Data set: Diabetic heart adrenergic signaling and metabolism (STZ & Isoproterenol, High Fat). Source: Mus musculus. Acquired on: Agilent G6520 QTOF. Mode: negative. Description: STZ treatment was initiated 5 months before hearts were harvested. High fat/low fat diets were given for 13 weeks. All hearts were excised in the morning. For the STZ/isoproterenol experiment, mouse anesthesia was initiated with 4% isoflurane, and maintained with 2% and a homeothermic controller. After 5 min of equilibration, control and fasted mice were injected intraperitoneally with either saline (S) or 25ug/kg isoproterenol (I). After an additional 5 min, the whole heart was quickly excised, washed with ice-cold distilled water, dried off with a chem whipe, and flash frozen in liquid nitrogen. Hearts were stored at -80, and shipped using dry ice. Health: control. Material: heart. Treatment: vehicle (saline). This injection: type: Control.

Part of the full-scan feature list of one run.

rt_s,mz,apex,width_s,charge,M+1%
668,187.981,1.2e3,12,-,-
668,405.141,1.0e3,15,-,-
669,983.961,1.5e3,119,-,-
669,832.532,1.0e3,20,-,-
669,189.998,1.0e3,8,-,-
670,185.982,3.7e3,9,-,-
670,134.886,2.5e3,96,-,-
670,111.010,1.6e3,7,-,-
670,793.543,8.4e2,41,-,-
671,421.207,1.5e3,63,-,-
671,701.162,1.1e3,12,-,-
671,468.082,1.0e3,12,-,-
671,470.081,9.1e2,9,-,-
672,629.520,1.0e3,41,-,-
673,451.071,2.1e3,34,1,21
673,832.520,9.3e2,12,-,-
675,628.518,2.0e3,57,-,-
675,911.520,1.4e3,41,-,-
675,345.070,8.2e2,13,-,-
675,806.461,7.9e2,11,-,-
676,154.936,1.4e3,42,-,-
676,630.516,9.6e2,44,-,-
676,470.086,9.3e2,34,-,-
676,288.104,7.8e2,6,-,-
677,748.486,9.9e2,72,-,-
677,872.506,8.8e2,23,-,-
678,247.030,1.2e3,15,-,-
678,635.183,1.2e3,63,-,-
679,896.560,1.3e3,85,-,-
679,258.836,9.5e2,12,-,-
679,232.912,8.6e2,5,-,-
679,180.995,8.4e2,25,-,-
680,910.518,3.1e3,48,-,-
680,468.085,9.9e2,27,-,-
680,325.014,9.5e2,32,-,-
680,203.091,7.9e2,15,-,-
681,469.080,3.8e3,33,-,-
681,790.500,3.2e3,200,-,-
681,818.550,2.1e3,145,-,-
681,327.217,9.8e2,83,-,-
682,307.097,1.4e3,13,-,-
682,274.039,9.6e2,30,-,-
682,194.893,8.2e2,15,-,-
683,233.042,1.4e3,19,-,-
683,178.049,1.3e3,22,-,-
683,156.067,8.2e2,24,-,-
684,195.075,2.1e3,23,-,-
684,136.882,1.1e3,94,-,-
685,231.050,2.8e3,20,-,-
686,847.469,1.1e3,23,-,-
686,159.066,8.2e2,20,-,-
687,146.036,1.8e3,12,-,-
687,280.221,1.4e3,48,-,-
687,791.512,1.1e3,34,-,-
688,195.798,1.2e3,59,-,-
688,847.470,9.8e2,40,-,-
689,174.095,1.8e3,22,-,-
689,765.490,1.1e3,8,-,-
692,282.236,9.5e2,54,-,-
693,519.088,1.2e3,40,-,-
693,820.537,1.2e3,58,-,-
693,112.044,8.5e2,41,-,-
694,147.056,3.5e3,12,-,-
694,247.029,1.9e3,20,-,-
694,203.060,1.3e3,10,-,-
694,229.998,1.1e3,6,-,-
694,198.880,1.0e3,11,-,-
694,774.503,9.8e2,24,-,-
694,637.183,8.6e2,131,-,-
694,232.910,8.5e2,18,-,-
695,252.052,1.0e3,22,-,-
695,249.023,8.3e2,32,-,-
696,345.076,1.1e3,21,-,-
696,832.535,9.1e2,25,-,-
698,187.061,3.7e3,11,1,10
698,204.074,1.3e3,19,-,-
699,230.137,7.9e2,15,-,-
700,189.076,1.7e3,17,-,-
702,231.051,1.6e3,10,-,-
702,197.796,1.6e3,51,-,-
702,846.459,1.4e3,32,-,-
702,199.062,1.4e3,14,-,-
702,130.077,8.4e2,23,-,-
703,198.884,8.5e2,10,-,-
705,791.525,8.5e2,10,-,-
706,793.547,8.0e2,93,-,-
707,765.496,8.5e2,5,-,-
708,208.972,2.1e3,12,-,-
708,283.043,1.2e3,12,-,-
708,230.960,8.9e2,12,-,-
708,110.064,8.3e2,15,-,-
710,325.021,1.0e3,10,-,-
710,246.926,9.4e2,16,-,-
711,132.926,9.3e2,6,-,-
712,188.968,2.3e3,13,-,-
712,226.089,1.6e3,18,-,-
712,150.009,9.5e2,12,-,-
713,262.859,1.1e3,40,-,-
713,282.237,8.8e2,23,-,-
714,820.440,9.5e2,10,1,65
